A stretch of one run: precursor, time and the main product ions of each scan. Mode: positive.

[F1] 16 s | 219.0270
84.042 (18), 85.028 (100), 86.994 (10), 87.976 (12), 90.979 (10), 130.966 (12), 131.020 (13), 144.104 (17), 159.026 (37), 159.064 (54), 161.031 (24), 162.050 (64), 178.056 (14), 179.022 (12)

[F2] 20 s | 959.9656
159.028 (29), 162.050 (18), 174.011 (26), 177.065 (17), 203.059 (19), 226.045 (32), 298.959 (19), 365.016 (20), 542.935 (18), 576.888 (18), 657.980 (18), 922.001 (49), 958.002 (20), 959.963 (100)

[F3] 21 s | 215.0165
84.961 (4), 98.918 (3), 113.021 (4), 127.036 (23), 131.935 (4), 146.996 (4), 157.081 (3), 169.025 (5), 171.983 (3), 174.995 (14), 176.071 (5), 193.002 (5), 211.007 (6), 215.018 (100)

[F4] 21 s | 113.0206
85.060 (10), 86.070 (4), 113.019 (100)

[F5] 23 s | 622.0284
185.947 (4), 203.050 (4), 245.936 (7), 267.936 (5), 269.933 (4), 287.942 (5), 292.930 (4), 331.952 (5), 351.962 (4), 413.970 (4), 415.973 (4), 476.000 (4), 540.001 (13), 622.030 (100)

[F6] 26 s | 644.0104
181.997 (10), 203.053 (32), 251.092 (9), 264.941 (10), 286.960 (9), 296.988 (10), 339.035 (10), 398.875 (10), 401.852 (10), 425.994 (10), 461.075 (13), 539.026 (16), 553.926 (10), 644.009 (100)

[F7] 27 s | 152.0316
90.978 (94), 110.032 (100), 134.931 (76), 136.038 (71)

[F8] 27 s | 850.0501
164.075 (6), 195.935 (6), 236.958 (11), 299.929 (6), 339.937 (9), 530.873 (7), 584.002 (6), 594.680 (7), 669.533 (7), 695.966 (7), 808.002 (100), 809.006 (11), 809.068 (6), 850.056 (31)

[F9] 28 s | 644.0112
159.029 (10), 170.043 (7), 172.039 (8), 176.061 (10), 229.978 (10), 234.033 (10), 323.061 (9), 347.891 (8), 355.100 (9), 397.830 (9), 426.058 (8), 474.800 (8), 607.065 (8), 644.010 (100)

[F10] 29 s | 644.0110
122.134 (13), 248.091 (11), 274.939 (14), 277.138 (10), 358.954 (14), 389.066 (11), 418.086 (11), 427.869 (11), 431.055 (14), 476.675 (11), 536.995 (16), 552.035 (14), 557.946 (11), 644.012 (100)

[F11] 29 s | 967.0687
191.078 (7), 216.009 (9), 226.048 (9), 262.980 (7), 319.931 (8), 421.999 (8), 451.960 (9), 508.070 (10), 677.969 (22), 721.963 (9), 789.993 (11), 807.987 (8), 922.009 (100), 922.988 (27)

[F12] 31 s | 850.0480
204.062 (7), 226.040 (11), 236.959 (11), 264.060 (4), 359.947 (7), 439.041 (5), 519.948 (4), 527.965 (4), 563.967 (10), 655.988 (6), 808.003 (100), 812.536 (4), 828.967 (5), 850.060 (17)

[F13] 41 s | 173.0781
82.026 (6), 84.961 (15), 100.124 (7), 128.077 (5), 143.995 (10), 144.981 (4), 154.965 (8), 162.004 (5), 167.952 (5), 173.078 (100)

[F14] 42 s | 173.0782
84.960 (12), 90.903 (4), 113.064 (8), 116.071 (5), 125.986 (8), 137.082 (4), 142.988 (5), 143.999 (10), 146.973 (5), 150.973 (7), 160.968 (4), 163.025 (5), 166.989 (5), 173.079 (100)

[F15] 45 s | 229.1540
83.085 (13), 104.052 (11), 143.089 (11), 143.965 (17), 145.120 (11), 155.975 (11), 171.103 (10), 184.992 (14), 203.016 (11), 203.966 (17), 206.033 (12), 206.906 (10), 212.000 (11), 229.156 (100)

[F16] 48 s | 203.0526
84.959 (21), 97.971 (11), 118.943 (50), 121.029 (11), 141.960 (64), 142.960 (19), 143.001 (25), 156.979 (9), 157.036 (10), 159.968 (100), 160.966 (15), 160.992 (14), 179.000 (30), 203.051 (95)

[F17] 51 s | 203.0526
84.959 (76), 97.966 (22), 118.942 (100), 120.985 (24), 136.954 (35), 141.961 (89), 145.068 (45), 159.971 (63), 160.968 (33), 160.988 (29), 178.978 (26), 178.998 (33), 197.013 (27), 203.052 (65)

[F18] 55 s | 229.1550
84.943 (12), 84.962 (14), 104.137 (11), 113.027 (13), 113.963 (9), 152.071 (14), 169.046 (8), 171.968 (11), 174.955 (9), 175.102 (9), 181.039 (10), 192.012 (13), 214.049 (9), 229.152 (100)

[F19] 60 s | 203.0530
84.959 (86), 100.933 (20), 118.943 (66), 130.967 (25), 136.953 (41), 141.960 (77), 144.987 (25), 145.064 (77), 145.091 (19), 159.970 (100), 163.026 (34), 179.000 (22), 184.953 (21), 203.053 (33)

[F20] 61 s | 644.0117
167.075 (26), 192.987 (12), 296.199 (14), 337.197 (12), 352.022 (12), 393.029 (20), 431.859 (14), 440.990 (15), 461.964 (16), 516.256 (15), 523.789 (11), 564.382 (15), 573.552 (18), 644.011 (100)

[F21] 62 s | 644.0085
150.061 (18), 292.077 (13), 294.085 (17), 326.094 (15), 334.952 (19), 336.968 (17), 351.063 (18), 376.069 (24), 407.137 (22), 468.962 (14), 475.024 (14), 483.022 (14), 642.228 (17), 643.999 (100)

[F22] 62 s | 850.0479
210.048 (5), 210.927 (5), 211.905 (6), 267.912 (5), 276.985 (6), 317.787 (5), 524.959 (6), 563.031 (6), 675.999 (7), 762.957 (6), 808.002 (100), 809.005 (30), 810.006 (14), 850.057 (13)

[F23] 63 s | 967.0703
121.086 (11), 211.054 (11), 316.965 (12), 387.029 (11), 397.012 (16), 451.953 (18), 539.787 (12), 565.950 (17), 764.842 (13), 789.990 (11), 792.008 (12), 921.999 (100), 923.014 (12), 963.225 (11)

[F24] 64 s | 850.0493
196.974 (6), 218.966 (12), 227.920 (6), 232.917 (12), 245.937 (12), 248.912 (15), 537.442 (7), 601.749 (6), 629.893 (6), 655.994 (8), 675.980 (13), 808.003 (100), 809.020 (19), 850.043 (22)

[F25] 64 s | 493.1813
120.081 (34), 121.086 (8), 144.978 (6), 145.127 (5), 152.069 (14), 166.087 (100), 230.964 (6), 234.013 (7), 263.051 (8), 285.881 (8), 305.995 (8), 328.106 (6), 415.370 (8), 468.939 (7)

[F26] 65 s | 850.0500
229.919 (7), 230.931 (10), 234.961 (7), 245.939 (16), 276.971 (7), 339.935 (12), 363.995 (9), 431.943 (10), 451.949 (8), 549.029 (7), 675.993 (15), 807.997 (100), 808.996 (29), 850.050 (33)

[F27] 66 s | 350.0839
145.966 (11), 166.090 (19), 174.055 (40), 188.067 (10), 226.039 (10), 237.050 (8), 259.165 (11), 277.905 (10), 285.172 (13), 307.128 (11), 307.998 (11), 313.285 (10), 347.189 (9), 350.087 (100)

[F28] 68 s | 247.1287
113.970 (12), 118.087 (100), 130.052 (13), 141.952 (15), 150.979 (14), 166.087 (31), 181.033 (18), 184.095 (16), 184.972 (17), 219.018 (22), 227.998 (12), 229.115 (19), 230.108 (15), 247.131 (78)

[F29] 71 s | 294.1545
86.093 (24), 103.041 (18), 118.040 (16), 128.105 (45), 132.103 (100), 174.113 (43), 187.020 (15), 199.114 (16), 215.109 (18), 230.151 (29), 231.141 (16), 258.130 (28), 276.145 (20), 294.156 (60)

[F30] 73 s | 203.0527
84.960 (13), 97.027 (18), 118.943 (44), 120.961 (25), 120.980 (14), 126.059 (13), 136.953 (26), 141.957 (24), 142.961 (16), 158.971 (22), 159.968 (100), 161.011 (15), 179.004 (21), 179.024 (20)

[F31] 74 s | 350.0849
140.069 (3), 166.082 (4), 166.979 (3), 169.013 (2), 174.055 (40), 187.063 (2), 202.938 (3), 212.949 (2), 291.870 (3), 309.011 (3), 321.002 (2), 327.157 (2), 335.118 (2), 350.086 (100)

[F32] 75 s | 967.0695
188.066 (10), 275.996 (9), 295.972 (9), 321.930 (9), 341.936 (13), 350.081 (19), 352.008 (10), 433.996 (11), 641.102 (12), 663.914 (10), 898.643 (10), 921.861 (13), 922.013 (100), 923.019 (18)

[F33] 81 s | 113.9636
113.023 (11), 113.063 (16), 113.964 (100), 114.058 (8), 114.089 (9)

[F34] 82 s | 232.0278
84.963 (9), 110.061 (23), 124.072 (10), 125.984 (10), 127.986 (9), 143.985 (13), 152.043 (11), 152.070 (99), 153.074 (16), 159.005 (11), 174.053 (11), 190.997 (16), 212.044 (12), 232.029 (100)

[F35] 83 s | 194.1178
107.958 (11), 120.042 (34), 128.985 (10), 133.049 (13), 134.964 (14), 135.044 (55), 153.015 (12), 154.947 (13), 162.114 (11), 165.039 (16), 171.047 (12), 174.989 (11), 175.051 (9), 194.119 (100)

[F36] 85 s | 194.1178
82.933 (8), 101.003 (7), 109.073 (5), 113.058 (5), 120.041 (5), 124.043 (6), 132.025 (5), 135.044 (27), 148.958 (6), 149.065 (5), 162.054 (5), 164.035 (8), 191.005 (6), 194.119 (100)

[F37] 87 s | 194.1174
115.007 (7), 120.041 (7), 121.080 (8), 124.022 (7), 128.987 (9), 129.955 (8), 135.043 (26), 136.036 (6), 165.005 (8), 165.044 (8), 170.978 (7), 174.993 (7), 180.910 (7), 194.119 (100)

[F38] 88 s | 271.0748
84.082 (4), 140.016 (100), 141.018 (6), 166.031 (8), 167.035 (4), 169.052 (4), 182.026 (53), 183.035 (4), 208.042 (34), 225.068 (23), 226.074 (4), 230.076 (3), 254.046 (20), 271.076 (92)

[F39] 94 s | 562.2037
106.046 (5), 117.069 (5), 142.070 (5), 146.061 (37), 147.056 (5), 159.022 (5), 159.090 (7), 183.085 (8), 188.071 (100), 189.075 (6), 205.097 (85), 206.102 (11), 217.087 (6), 388.151 (8)

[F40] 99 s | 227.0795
82.979 (15), 97.007 (16), 113.962 (14), 114.090 (15), 138.061 (14), 173.071 (15), 175.053 (17), 175.099 (17), 181.952 (15), 185.025 (18), 186.955 (29), 202.999 (16), 204.966 (36), 227.077 (100)

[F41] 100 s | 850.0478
175.994 (7), 267.146 (8), 299.915 (6), 359.957 (6), 428.061 (8), 440.010 (8), 543.970 (6), 635.958 (7), 656.009 (8), 759.549 (6), 807.998 (100), 809.002 (11), 847.084 (7), 850.039 (16)

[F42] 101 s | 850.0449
228.913 (9), 249.062 (5), 252.865 (6), 339.821 (5), 359.939 (6), 451.957 (7), 494.070 (5), 600.873 (6), 624.262 (5), 655.577 (5), 675.977 (5), 808.000 (100), 809.004 (12), 829.194 (5)

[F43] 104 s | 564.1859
129.101 (17), 148.052 (20), 176.080 (88), 185.128 (15), 388.149 (49), 390.151 (17), 436.236 (11), 439.014 (12), 475.239 (11), 493.243 (13), 515.767 (13), 546.180 (10), 547.768 (17), 564.189 (100)

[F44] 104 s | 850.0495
242.120 (8), 248.916 (9), 297.929 (8), 319.926 (7), 411.944 (12), 449.158 (7), 543.969 (8), 545.938 (8), 553.047 (7), 628.736 (8), 675.976 (9), 808.005 (100), 809.004 (18), 850.056 (8)

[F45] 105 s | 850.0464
129.101 (6), 245.937 (7), 256.958 (8), 336.073 (7), 371.856 (7), 451.962 (6), 471.959 (11), 516.265 (6), 545.569 (6), 677.440 (7), 696.009 (7), 808.000 (100), 808.999 (20), 850.034 (13)

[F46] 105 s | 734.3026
112.088 (20), 129.104 (37), 209.093 (31), 226.121 (33), 244.132 (19), 282.146 (19), 292.107 (19), 332.120 (16), 355.170 (16), 408.206 (20), 447.126 (16), 535.132 (18), 634.881 (22), 734.309 (100)

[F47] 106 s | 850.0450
155.983 (8), 236.959 (11), 245.935 (8), 299.927 (6), 507.219 (5), 539.633 (7), 554.026 (6), 554.081 (5), 563.973 (7), 593.538 (7), 609.432 (5), 639.141 (5), 808.002 (100), 809.005 (26)

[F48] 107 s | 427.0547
125.014 (11), 143.007 (13), 152.026 (14), 154.028 (11), 158.009 (23), 169.005 (16), 170.035 (16), 197.051 (53), 198.030 (50), 200.026 (47), 230.031 (100), 231.041 (15), 232.030 (11), 332.199 (11)

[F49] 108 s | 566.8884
84.046 (54), 84.079 (72), 86.094 (26), 102.055 (69), 106.051 (42), 129.103 (39), 176.082 (88), 195.077 (33), 217.086 (26), 381.220 (24), 388.159 (66), 390.143 (37), 480.737 (28), 564.183 (100)

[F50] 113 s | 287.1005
120.080 (10), 123.054 (3), 149.059 (2), 158.963 (2), 176.107 (3), 181.091 (3), 184.973 (3), 194.153 (3), 195.109 (5), 199.069 (3), 237.133 (4), 242.080 (3), 270.076 (8), 287.102 (100)

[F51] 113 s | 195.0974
113.965 (10), 116.995 (12), 127.007 (10), 131.949 (10), 135.118 (11), 135.948 (10), 138.066 (100), 139.068 (28), 150.020 (13), 171.035 (12), 177.069 (21), 177.087 (12), 179.055 (16), 193.089 (15)

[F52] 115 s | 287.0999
120.078 (4), 152.053 (2), 159.044 (4), 162.098 (3), 166.090 (2), 169.060 (3), 175.108 (3), 198.068 (2), 232.865 (2), 235.158 (3), 254.169 (5), 270.077 (10), 285.137 (3), 287.101 (100)

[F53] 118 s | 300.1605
83.050 (4), 84.043 (8), 102.059 (5), 184.051 (5), 188.039 (5), 199.073 (15), 214.094 (4), 240.031 (4), 241.092 (6), 246.178 (4), 250.158 (4), 258.916 (4), 284.129 (4), 300.159 (100)

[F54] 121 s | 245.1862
86.097 (100), 87.102 (14), 101.057 (8), 109.062 (8), 124.070 (7), 132.103 (13), 149.073 (8), 181.019 (9), 186.993 (9), 199.027 (8), 219.001 (8), 226.976 (8), 230.996 (11), 245.189 (58)

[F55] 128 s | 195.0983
95.086 (10), 98.981 (13), 135.036 (11), 138.067 (12), 142.030 (16), 146.065 (15), 149.106 (14), 153.027 (5), 177.055 (15), 178.904 (12), 184.060 (24), 189.095 (16), 195.095 (100)

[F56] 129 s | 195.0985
95.088 (20), 113.960 (24), 135.043 (100), 137.058 (16), 137.083 (27), 139.077 (23), 151.083 (17), 153.008 (21), 155.975 (16), 166.087 (16), 170.948 (20), 183.020 (24), 185.058 (17), 190.913 (17)

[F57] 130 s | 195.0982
86.100 (16), 134.929 (13), 135.043 (22), 136.072 (15), 138.066 (13), 148.024 (12), 149.058 (22), 168.918 (9), 172.981 (18), 179.061 (14), 192.100 (14), 195.096 (100)

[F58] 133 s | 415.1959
86.096 (52), 110.070 (37), 132.101 (100), 169.079 (13), 173.130 (10), 219.134 (59), 220.138 (17), 288.129 (10), 296.149 (14), 306.119 (9), 324.155 (21), 325.155 (13), 406.192 (25), 406.694 (15)

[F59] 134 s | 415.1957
86.096 (53), 110.070 (30), 132.101 (100), 159.089 (18), 169.078 (17), 177.113 (26), 216.124 (25), 219.133 (94), 220.142 (20), 306.121 (21), 324.152 (20), 406.188 (82), 406.687 (31), 415.194 (20)

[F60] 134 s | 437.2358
86.097 (18), 131.006 (7), 230.036 (7), 244.080 (5), 310.163 (7), 322.678 (6), 347.183 (6), 353.071 (5), 360.666 (6), 360.937 (6), 371.162 (7), 376.198 (6), 434.671 (5), 437.238 (100)

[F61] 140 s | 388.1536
136.995 (17), 148.050 (44), 158.109 (12), 176.083 (13), 207.987 (11), 227.180 (12), 295.112 (12), 299.067 (13), 326.202 (12), 346.957 (12), 351.000 (14), 356.077 (14), 362.229 (12), 388.157 (100)

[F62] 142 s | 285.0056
117.057 (17), 143.073 (16), 144.045 (4), 145.053 (8), 158.085 (5), 220.978 (6), 223.970 (24), 225.969 (48), 239.003 (6), 265.980 (31), 266.986 (9), 267.979 (100), 268.983 (11), 285.005 (14)

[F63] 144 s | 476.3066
89.059 (27), 133.084 (44), 190.096 (23), 239.152 (23), 260.043 (23), 338.948 (25), 388.192 (25), 397.711 (25), 403.183 (29), 411.960 (23), 441.266 (35), 459.282 (100), 460.302 (41), 476.309 (71)

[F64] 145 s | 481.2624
86.096 (11), 128.108 (9), 141.008 (11), 175.043 (15), 221.011 (9), 222.907 (10), 247.105 (13), 257.176 (15), 298.108 (10), 301.974 (10), 349.087 (9), 459.978 (9), 472.752 (12), 481.264 (100)

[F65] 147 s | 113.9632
79.020 (8), 90.948 (30), 110.974 (8), 113.964 (100)

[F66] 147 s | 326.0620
127.012 (11), 141.011 (15), 152.025 (32), 169.007 (31), 170.034 (7), 198.034 (100), 199.038 (10), 200.027 (13), 227.995 (7), 303.867 (7), 308.012 (10), 308.052 (69), 310.048 (6), 326.065 (15)

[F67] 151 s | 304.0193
81.068 (3), 98.069 (3), 113.016 (6), 136.021 (74), 137.022 (10), 138.016 (3), 141.008 (19), 143.004 (6), 163.069 (3), 169.005 (17), 170.008 (4), 171.000 (6), 223.047 (4), 304.019 (100)

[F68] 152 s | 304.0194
102.091 (10), 123.117 (15), 136.020 (100), 137.063 (11), 141.008 (28), 161.044 (11), 165.096 (11), 169.004 (28), 221.858 (12), 232.037 (12), 285.130 (18), 286.908 (11), 302.124 (13), 304.021 (86)

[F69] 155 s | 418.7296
84.043 (18), 86.095 (67), 110.070 (16), 132.103 (100), 176.983 (12), 181.931 (12), 221.105 (12), 245.189 (18), 272.119 (12), 273.128 (12), 339.685 (13), 353.676 (12), 378.137 (11), 409.734 (24)

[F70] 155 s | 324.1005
101.070 (10), 125.015 (16), 152.025 (13), 155.028 (43), 157.024 (27), 175.940 (12), 184.051 (31), 217.912 (15), 225.041 (15), 263.201 (11), 277.026 (12), 299.947 (12), 322.213 (11), 324.103 (100)

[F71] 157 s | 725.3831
132.988 (9), 141.100 (9), 159.091 (13), 323.197 (10), 359.192 (13), 381.147 (10), 395.214 (15), 416.232 (12), 480.750 (16), 502.285 (12), 594.377 (10), 656.672 (10), 680.326 (9), 725.382 (100)

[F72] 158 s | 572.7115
169.140 (6), 173.130 (26), 200.098 (6), 228.138 (10), 254.154 (5), 306.677 (6), 325.198 (6), 420.728 (6), 456.755 (6), 491.278 (6), 509.611 (13), 542.624 (7), 569.311 (100), 570.313 (33)

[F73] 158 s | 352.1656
120.082 (100), 121.087 (6), 144.077 (5), 146.060 (11), 147.090 (5), 159.093 (18), 175.086 (10), 188.069 (33), 189.073 (8), 205.097 (58), 206.103 (8), 270.090 (6), 306.165 (5), 352.169 (86)

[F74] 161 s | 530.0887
137.003 (13), 155.025 (17), 157.020 (12), 240.047 (19), 276.020 (29), 277.028 (11), 294.037 (14), 304.025 (13), 307.131 (14), 354.055 (100), 356.054 (39), 357.059 (11), 498.503 (14), 507.505 (13)

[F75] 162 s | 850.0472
227.923 (14), 243.940 (13), 269.008 (9), 274.101 (10), 319.929 (12), 368.920 (9), 391.752 (9), 583.325 (9), 675.980 (9), 808.003 (100), 809.000 (39), 846.446 (12), 847.586 (11), 850.048 (34)

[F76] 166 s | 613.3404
91.069 (2), 140.070 (3), 169.095 (3), 230.142 (2), 267.163 (3), 285.004 (3), 290.037 (3), 392.943 (3), 415.751 (2), 456.148 (2), 466.721 (2), 517.953 (3), 570.513 (2), 613.340 (100)

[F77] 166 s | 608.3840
89.058 (32), 129.103 (29), 132.991 (58), 133.084 (41), 149.053 (30), 169.131 (39), 170.135 (45), 320.022 (30), 328.856 (32), 357.214 (32), 549.850 (34), 554.927 (34), 592.355 (51), 608.388 (100)

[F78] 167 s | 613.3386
89.058 (9), 105.139 (11), 129.104 (10), 130.988 (8), 185.099 (9), 186.168 (8), 240.092 (11), 435.253 (10), 470.566 (11), 485.917 (8), 500.943 (10), 566.523 (10), 606.165 (9), 613.341 (100)

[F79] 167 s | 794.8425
82.944 (23), 120.080 (47), 129.101 (78), 130.105 (33), 142.942 (22), 172.129 (21), 195.097 (16), 240.152 (19), 426.931 (16), 566.280 (17), 732.582 (17), 761.289 (19), 791.407 (17), 794.843 (100)

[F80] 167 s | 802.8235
111.051 (18), 116.090 (18), 129.097 (27), 139.126 (19), 189.087 (26), 203.067 (18), 227.097 (19), 259.003 (17), 275.061 (24), 292.894 (17), 396.751 (18), 456.982 (22), 541.224 (18), 802.829 (100)

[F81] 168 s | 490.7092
83.060 (9), 110.070 (18), 130.064 (11), 131.066 (10), 153.070 (8), 208.035 (9), 242.043 (9), 298.190 (10), 334.106 (11), 341.270 (8), 396.669 (9), 434.163 (13), 434.673 (9), 490.712 (100)

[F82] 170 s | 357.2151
84.083 (6), 123.115 (9), 143.093 (26), 145.045 (8), 156.103 (12), 159.066 (6), 202.111 (11), 216.123 (34), 250.153 (100), 278.930 (6), 291.186 (7), 324.214 (16), 325.221 (7), 357.216 (59)

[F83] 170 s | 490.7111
86.096 (32), 110.072 (15), 130.066 (19), 132.090 (15), 165.078 (15), 244.062 (16), 255.078 (13), 282.077 (15), 286.075 (13), 353.058 (13), 353.202 (13), 416.668 (15), 484.728 (15), 490.710 (100)

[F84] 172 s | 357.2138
84.079 (18), 143.094 (29), 157.052 (27), 216.127 (41), 233.113 (18), 235.013 (26), 250.154 (100), 258.007 (21), 268.052 (21), 271.054 (21), 291.806 (18), 311.197 (21), 316.020 (22), 357.215 (75)

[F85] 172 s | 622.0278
129.103 (5), 184.970 (2), 204.972 (3), 206.978 (3), 227.928 (6), 243.943 (3), 247.932 (7), 269.933 (5), 274.941 (3), 351.963 (3), 413.975 (3), 475.992 (3), 540.004 (12), 622.030 (100)

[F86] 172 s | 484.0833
125.015 (50), 141.016 (17), 152.024 (47), 154.023 (28), 169.003 (14), 171.001 (12), 198.028 (25), 310.054 (21), 328.057 (11), 338.052 (18), 356.053 (36), 359.050 (13), 374.064 (16), 484.086 (100)

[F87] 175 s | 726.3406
84.082 (42), 86.097 (29), 129.103 (43), 132.988 (13), 147.117 (29), 185.164 (13), 219.900 (13), 323.131 (14), 371.219 (18), 395.252 (16), 400.176 (14), 509.913 (13), 610.545 (12), 726.343 (100)

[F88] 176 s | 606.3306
86.099 (18), 104.053 (10), 155.151 (8), 159.092 (10), 225.170 (22), 283.173 (12), 316.137 (8), 407.249 (20), 408.256 (18), 450.048 (8), 475.231 (9), 484.240 (28), 484.731 (10), 606.331 (100)

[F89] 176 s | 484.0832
125.016 (100), 132.103 (38), 140.029 (47), 147.930 (48), 148.021 (29), 152.026 (72), 198.036 (32), 306.013 (30), 309.211 (29), 325.021 (31), 328.056 (38), 356.051 (82), 374.063 (71), 463.005 (30)

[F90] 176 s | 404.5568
86.096 (100), 87.099 (11), 124.088 (11), 132.102 (38), 133.105 (14), 159.090 (38), 165.986 (10), 190.128 (11), 230.959 (12), 336.840 (10), 348.184 (10), 359.060 (10), 399.673 (10), 400.738 (10)

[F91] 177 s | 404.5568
86.097 (100), 129.101 (17), 132.104 (21), 159.089 (34), 200.108 (17), 219.145 (19), 311.050 (16), 315.109 (18), 323.131 (19), 371.141 (15), 379.247 (29), 384.136 (16), 396.197 (18), 398.676 (18)

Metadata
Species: Homo sapiens
MS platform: maXis 4G
Preparation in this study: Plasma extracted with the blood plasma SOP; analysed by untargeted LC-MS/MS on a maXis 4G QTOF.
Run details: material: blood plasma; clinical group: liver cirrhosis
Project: Nobel twin study blood plasma
Keywords: blood, serum, twins, NAFLD, Cirrhosis
